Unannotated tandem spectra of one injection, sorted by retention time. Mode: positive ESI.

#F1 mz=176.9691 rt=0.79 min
{97.005, 383}
{113.963, 294}
{132.034, 406}
{142.986, 1000}
{143.009, 350}
{157.976, 490}
{157.998, 276}
{158.977, 481}
{159.973, 290}

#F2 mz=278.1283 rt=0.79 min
{95.089, 403}
{145.055, 229}
{181.038, 261}
{207.052, 321}
{212.919, 335}
{225.062, 330}
{233.131, 275}
{251.077, 1000}
{251.106, 399}
{254.956, 280}
{255.076, 326}
{260.911, 495}
{261.908, 216}
{276.069, 252}

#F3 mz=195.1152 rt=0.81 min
{89.061, 164}
{90.062, 252}
{133.089, 400}
{147.986, 197}
{151.085, 157}
{158.963, 234}
{176.980, 1000}
{177.074, 184}
{177.110, 305}

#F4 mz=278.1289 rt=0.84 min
{95.084, 138}
{117.090, 152}
{136.076, 148}
{145.012, 128}
{173.049, 190}
{183.896, 222}
{209.069, 112}
{221.068, 142}
{225.065, 140}
{237.064, 395}
{248.941, 84}
{251.082, 1000}
{254.969, 130}
{266.954, 144}

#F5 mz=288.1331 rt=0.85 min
{83.015, 115}
{95.084, 128}
{123.078, 188}
{130.048, 104}
{132.107, 108}
{148.063, 316}
{192.099, 63}
{224.124, 127}
{225.130, 108}
{228.125, 1000}
{229.127, 198}
{241.842, 60}
{242.139, 443}
{242.740, 39}
{243.136, 72}
{252.902, 112}
{269.035, 68}
{269.922, 47}
{277.110, 40}

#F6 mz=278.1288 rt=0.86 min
{95.086, 251}
{114.058, 347}
{165.024, 243}
{190.028, 375}
{191.055, 262}
{207.059, 745}
{211.070, 251}
{219.054, 950}
{237.070, 854}
{239.208, 174}
{251.081, 1000}
{278.132, 676}

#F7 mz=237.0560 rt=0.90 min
{134.143, 37}
{157.014, 155}
{173.053, 309}
{189.046, 120}
{191.098, 63}
{208.034, 309}
{209.065, 448}
{219.055, 1000}
{220.059, 104}
{221.148, 263}

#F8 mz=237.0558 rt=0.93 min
{115.006, 191}
{148.990, 237}
{151.026, 404}
{171.033, 33}
{181.928, 143}
{191.058, 622}
{192.058, 53}
{193.060, 141}
{203.083, 172}
{207.070, 65}
{209.068, 215}
{214.926, 146}
{219.054, 1000}
{223.275, 65}
{232.078, 141}

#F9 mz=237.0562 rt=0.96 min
{81.104, 152}
{87.043, 115}
{91.055, 103}
{120.084, 154}
{133.023, 153}
{187.018, 81}
{191.059, 383}
{209.071, 461}
{211.015, 102}
{219.055, 1000}
{230.868, 110}
{235.165, 97}

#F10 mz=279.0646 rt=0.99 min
{94.062, 224}
{153.046, 138}
{190.100, 157}
{202.975, 234}
{207.051, 215}
{209.067, 215}
{219.054, 36}
{233.066, 162}
{234.015, 107}
{235.088, 174}
{235.965, 100}
{237.063, 336}
{238.068, 356}
{251.078, 1000}
{255.073, 153}
{266.941, 203}
{269.921, 289}

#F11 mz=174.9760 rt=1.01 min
{116.981, 163}
{125.002, 122}
{130.053, 101}
{138.948, 73}
{156.968, 121}
{158.095, 127}
{174.978, 1000}

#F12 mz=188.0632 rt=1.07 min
{118.065, 1000}
{119.068, 404}
{125.096, 253}
{125.983, 256}
{144.079, 985}
{146.055, 267}
{152.953, 375}
{169.087, 199}
{170.963, 318}

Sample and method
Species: Homo sapiens
Mass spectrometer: maXis
Study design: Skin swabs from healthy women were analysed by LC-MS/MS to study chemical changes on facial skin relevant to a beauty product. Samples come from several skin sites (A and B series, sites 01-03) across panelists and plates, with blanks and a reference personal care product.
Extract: ethanol-water 1:1
Clinical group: healthy
Method: C18 reverse phase, ESI positive, maXis
Material: facial skin swab
Dataset: Shiseido skin samples
